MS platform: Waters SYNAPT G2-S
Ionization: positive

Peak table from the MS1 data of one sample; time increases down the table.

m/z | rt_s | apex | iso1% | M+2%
658.500 | 9 | 4.1e2 | - | -
635.404 | 9 | 3.3e2 | - | -
360.333 | 9 | 3.2e2 | - | -
681.485 | 9 | 2.9e2 | - | -
144.100 | 10 | 3.7e2 | - | -
375.211 | 13 | 5.5e2 | - | -
277.101 | 13 | 3.4e2 | - | -
417.103 | 13 | 2.8e2 | - | -
726.221 | 14 | 4.1e2 | - | -
615.447 | 14 | 3.5e2 | - | -
577.363 | 15 | 4.3e2 | - | -
360.383 | 15 | 3.9e2 | - | -
174.088 | 15 | 3.1e2 | - | -
165.111 | 15 | 2.9e2 | - | -
326.960 | 16 | 4.0e2 | - | -
531.523 | 16 | 3.3e2 | - | -
368.178 | 17 | 3.4e2 | - | -
306.301 | 17 | 3.3e2 | - | -
305.152 | 17 | 3.2e2 | - | -
689.195 | 18 | 5.5e2 | - | -
294.068 | 18 | 5.1e2 | - | -
526.423 | 18 | 3.9e2 | - | -
304.080 | 18 | 2.9e2 | - | -
374.373 | 18 | 2.9e2 | - | -
332.110 | 19 | 3.5e2 | - | -
210.051 | 19 | 3.3e2 | - | -
419.119 | 19 | 3.1e2 | - | -
417.123 | 19 | 2.9e2 | - | -
129.101 | 19 | 2.8e2 | - | -
802.226 | 20 | 5.7e2 | - | -
166.084 | 20 | 3.4e2 | - | -
429.311 | 20 | 3.0e2 | - | -
387.120 | 21 | 4.2e2 | - | -
168.046 | 21 | 2.8e2 | - | -
313.154 | 22 | 3.4e2 | - | -
482.397 | 22 | 3.4e2 | - | -
360.332 | 23 | 3.3e2 | - | -
422.186 | 23 | 3.0e2 | - | -
361.067 | 23 | 2.9e2 | - | -
429.236 | 27 | 3.7e2 | - | -
803.226 | 27 | 3.7e2 | - | -
213.111 | 28 | 3.9e2 | - | -
332.109 | 28 | 3.5e2 | - | -
275.091 | 29 | 4.5e2 | - | -
389.090 | 29 | 4.4e2 | - | -
681.481 | 29 | 3.3e2 | - | -
144.100 | 30 | 3.1e2 | - | -
663.444 | 31 | 5.2e2 | - | -
764.208 | 31 | 4.1e2 | - | -
430.081 | 31 | 3.5e2 | - | -
373.116 | 31 | 3.5e2 | - | -
359.236 | 31 | 2.8e2 | - | -
387.129 | 32 | 5.6e2 | - | -
779.129 | 32 | 4.6e2 | - | -
658.503 | 33 | 4.3e2 | - | -
679.430 | 33 | 3.3e2 | - | -
351.109 | 35 | 5.7e2 | - | -
232.094 | 35 | 3.6e2 | - | -
632.106 | 35 | 3.5e2 | - | -
361.116 | 35 | 3.2e2 | - | -
353.126 | 35 | 3.2e2 | - | -
337.136 | 35 | 2.9e2 | - | -
252.119 | 35 | 2.8e2 | - | -
400.981 | 35 | 2.8e2 | - | -
441.168 | 35 | 2.8e2 | - | -
709.120 | 35 | 2.8e2 | - | -
446.132 | 37 | 5.2e2 | - | -
147.008 | 37 | 3.9e2 | - | -
361.133 | 38 | 4.8e2 | - | -
352.210 | 38 | 3.2e2 | - | -
373.066 | 39 | 4.0e2 | - | -
172.092 | 39 | 3.8e2 | - | -
224.088 | 39 | 3.3e2 | - | -
164.993 | 39 | 3.2e2 | - | -
377.093 | 40 | 5.4e2 | - | -
404.091 | 40 | 4.2e2 | - | -
357.069 | 40 | 3.1e2 | - | -
395.161 | 40 | 2.8e2 | - | -
420.235 | 41 | 5.4e2 | - | -
242.280 | 41 | 5.0e2 | - | -
375.209 | 41 | 3.4e2 | - | -
360.121 | 41 | 3.1e2 | - | -
526.426 | 41 | 3.1e2 | - | -
327.377 | 42 | 5.5e2 | - | -
332.352 | 42 | 5.2e2 | - | -
430.085 | 42 | 3.7e2 | - | -
275.045 | 42 | 3.2e2 | - | -
266.996 | 43 | 5.5e2 | - | -
403.103 | 43 | 5.2e2 | - | -
342.014 | 43 | 4.5e2 | - | -
209.170 | 43 | 4.3e2 | - | -
332.057 | 43 | 4.3e2 | - | -
178.131 | 43 | 3.2e2 | - | -
348.083 | 43 | 3.1e2 | - | -
243.131 | 43 | 3.1e2 | - | -
688.512 | 43 | 2.8e2 | - | -
214.251 | 44 | 5.3e2 | - | -
531.527 | 44 | 4.1e2 | - | -
360.331 | 44 | 3.8e2 | - | -
363.305 | 45 | 3.4e2 | - | -
